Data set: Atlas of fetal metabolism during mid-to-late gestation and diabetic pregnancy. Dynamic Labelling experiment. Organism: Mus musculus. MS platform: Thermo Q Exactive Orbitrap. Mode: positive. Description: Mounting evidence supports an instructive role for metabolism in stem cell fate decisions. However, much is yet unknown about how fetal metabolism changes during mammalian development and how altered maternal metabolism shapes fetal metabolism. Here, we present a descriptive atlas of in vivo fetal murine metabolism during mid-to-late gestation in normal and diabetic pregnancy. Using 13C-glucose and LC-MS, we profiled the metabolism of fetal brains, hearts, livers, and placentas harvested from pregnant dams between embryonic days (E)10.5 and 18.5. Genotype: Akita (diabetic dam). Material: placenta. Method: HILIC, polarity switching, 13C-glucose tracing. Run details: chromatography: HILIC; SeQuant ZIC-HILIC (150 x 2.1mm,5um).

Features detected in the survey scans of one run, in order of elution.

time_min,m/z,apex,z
11.85,198.9428,3.2e3,-
11.85,93.0701,3.1e3,-
11.85,130.9574,3.0e3,-
11.85,454.8675,2.7e3,-
11.85,115.9640,2.2e3,-
11.85,96.0446,2.1e3,-
11.91,316.1869,5.0e3,-
11.91,421.1713,4.8e3,-
11.91,326.8798,4.2e3,-
11.91,166.0858,4.2e3,-
11.91,183.1375,2.4e3,-
11.91,364.8641,2.4e3,-
11.96,204.1223,4.5e4,-
11.96,258.1089,2.8e4,-
11.96,88.1123,2.4e4,-
11.96,203.0520,8.3e3,-
11.96,160.9009,6.2e3,-
11.96,138.0544,5.9e3,-
11.96,215.0760,5.0e3,-
11.96,318.8986,3.4e3,-
11.96,78.9560,3.1e3,-
11.96,198.1231,2.9e3,-
11.96,265.9172,2.9e3,-
11.96,391.9586,2.7e3,-
11.96,212.0740,2.7e3,-
11.96,130.0318,2.1e3,-
12.02,112.1088,1.0e4,-
12.02,256.0578,3.6e3,-
12.02,188.1278,2.7e3,-
12.07,303.9018,3.6e3,-
12.07,232.1644,3.2e3,-
12.07,292.0342,2.9e3,-
12.07,424.8572,2.7e3,-
12.07,171.1200,2.6e3,-
12.07,398.8383,2.1e3,-
12.13,140.9586,6.7e3,-
12.18,144.1015,7.2e4,1
12.18,487.2112,2.8e4,1
12.18,347.1409,2.7e4,1
12.18,509.1933,8.8e3,-
12.18,369.1227,6.3e3,-
12.18,218.9355,5.8e3,-
12.18,163.1072,3.4e3,-
12.18,531.1740,2.8e3,-
12.18,406.2200,2.2e3,-
12.24,322.9089,6.3e3,-
12.24,332.8671,4.3e3,-
12.24,292.8749,4.1e3,-
12.24,391.1044,2.8e3,-
12.30,183.1097,2.0e4,-
12.30,205.0917,1.4e4,-
12.30,372.2145,1.3e4,-
12.30,116.1069,1.1e4,-
12.30,319.1599,3.3e3,-
12.30,80.9482,3.0e3,-
12.30,101.0791,2.9e3,-
12.30,113.0960,2.8e3,-
12.35,98.0966,1.4e4,-
12.35,162.1250,6.3e3,-
12.35,143.1175,6.0e3,-
12.35,161.1208,5.8e3,-
12.35,245.0837,5.1e3,-
12.35,240.9174,4.4e3,-
12.41,112.1175,4.1e3,-
12.41,168.1014,2.2e3,-
12.47,396.9144,7.1e3,-
12.47,140.9710,5.3e3,-
12.47,300.9270,4.8e3,-
12.47,317.9409,3.1e3,-
12.47,313.9820,3.1e3,-
12.47,400.8548,2.9e3,-
12.47,388.2523,2.4e3,-
12.47,136.0865,2.3e3,-
12.47,85.0651,2.1e3,-
12.52,117.1021,1.8e4,-
12.52,304.8981,1.2e4,1
12.52,360.8627,3.1e3,-
12.52,318.8987,2.5e3,-
12.52,280.1610,2.1e3,-
12.52,200.1275,2.1e3,-
12.58,86.0603,3.2e4,-
12.58,103.0867,9.0e3,-
12.58,187.0960,2.5e3,-
12.58,137.0648,2.1e3,-
12.64,322.0755,6.6e4,-
12.64,344.0573,5.3e4,-
12.64,664.7825,2.5e4,2
12.64,366.0391,2.1e4,-
12.64,388.0207,1.2e4,-
12.64,422.8652,6.2e3,-
12.64,311.9436,6.2e3,-
12.64,273.9588,3.7e3,-
12.64,362.8960,3.2e3,-
12.64,381.8784,2.6e3,-
12.64,338.8685,2.4e3,-
12.69,206.1513,4.3e4,2
12.69,374.9017,2.1e4,1
12.69,351.9357,5.9e3,-
12.69,375.9355,5.6e3,-
12.69,378.8726,4.4e3,-
12.69,219.9822,3.5e3,-
12.69,454.8678,2.9e3,-
12.69,293.9330,2.6e3,-
12.69,128.0816,2.2e3,-
12.75,252.0241,8.5e3,-
12.75,438.8398,7.9e3,-
12.75,378.8990,4.8e3,-
12.75,196.9664,3.7e3,-
12.75,426.8387,3.7e3,-
12.75,120.0555,3.0e3,-
12.75,274.9927,2.9e3,-
12.75,460.8208,2.9e3,-
12.75,390.8754,2.7e3,-
12.75,114.1276,2.4e3,-
12.75,129.1271,2.4e3,-
12.80,143.0392,7.1e4,-
12.80,129.1017,4.9e4,-
12.80,442.9955,4.6e3,-
12.80,256.9325,2.9e3,-
12.80,137.0706,2.6e3,-
12.86,130.0797,1.8e4,-
12.86,333.0158,6.2e3,-
12.86,353.0056,4.7e3,-
12.86,314.1778,3.3e3,-
12.86,225.1225,3.3e3,-
12.92,95.0606,5.2e4,-
12.92,147.1056,5.0e4,-
12.92,130.0808,3.2e4,-
12.92,130.0904,2.2e4,-
12.92,363.0451,1.9e4,-
12.92,212.1075,1.5e4,-
12.92,502.9960,1.3e4,-
12.92,252.0478,1.2e4,-
12.92,111.0917,1.2e4,-
12.92,415.1285,7.8e3,-
12.92,424.1442,7.3e3,-
12.92,443.1443,6.6e3,-
12.92,267.0574,5.9e3,-
12.92,536.1627,5.7e3,-
12.92,212.0743,5.1e3,-
12.92,212.1636,5.0e3,-
12.92,126.0547,4.7e3,-
12.92,236.0801,4.6e3,-
12.92,344.2262,4.3e3,-
12.92,225.1838,3.6e3,-
12.92,641.0709,3.6e3,-
12.92,85.0765,3.2e3,-
12.92,108.0444,3.0e3,-
12.92,81.0451,2.6e3,-
12.97,185.0680,6.4e4,-
12.97,184.0896,6.2e4,1
12.97,399.1547,5.5e4,1
12.97,212.0859,4.7e4,-
12.97,207.0499,4.7e4,-
12.97,112.0757,3.5e4,-
12.97,402.1627,3.5e4,1
12.97,101.1074,3.2e4,-
12.97,85.0844,3.0e4,-
12.97,315.1989,2.7e4,-
12.97,311.0340,2.6e4,-
12.97,212.0806,2.0e4,-
12.97,567.2418,1.6e4,-
12.97,423.1806,1.5e4,-
12.97,479.1207,1.5e4,-
12.97,293.2167,1.4e4,-
12.97,375.1361,1.3e4,-
12.97,152.0674,1.3e4,-
12.97,337.1809,1.3e4,-
12.97,695.3357,1.2e4,-
12.97,553.1135,1.1e4,-
12.97,273.0672,1.1e4,-
12.97,289.0521,1.0e4,-
12.97,413.1621,1.0e4,-
12.97,251.0535,1.0e4,-
12.97,169.0863,1.0e4,-
12.97,212.0777,8.8e3,-
12.97,469.0132,8.7e3,-
12.97,307.0498,8.6e3,-
12.97,285.0680,8.4e3,-
12.97,570.2488,7.9e3,-
12.97,505.1184,7.9e3,-
12.97,202.6463,7.5e3,-
12.97,169.0884,6.6e3,-
12.97,543.2226,6.1e3,-
12.97,85.0650,6.0e3,-
12.97,367.0291,5.9e3,-
12.97,425.0187,5.3e3,-
12.97,229.0732,5.2e3,-
12.97,94.0653,4.8e3,-
12.97,369.0543,4.7e3,-
12.97,158.0959,4.4e3,-
12.97,149.1320,3.9e3,-
12.97,279.0998,3.8e3,-
12.97,232.0395,3.5e3,-
12.97,166.0857,3.1e3,-
12.97,96.0445,3.1e3,-
13.02,148.1094,5.8e4,1
13.02,147.1179,4.5e4,-
13.02,130.0911,3.1e4,-
13.02,297.0396,3.1e4,-
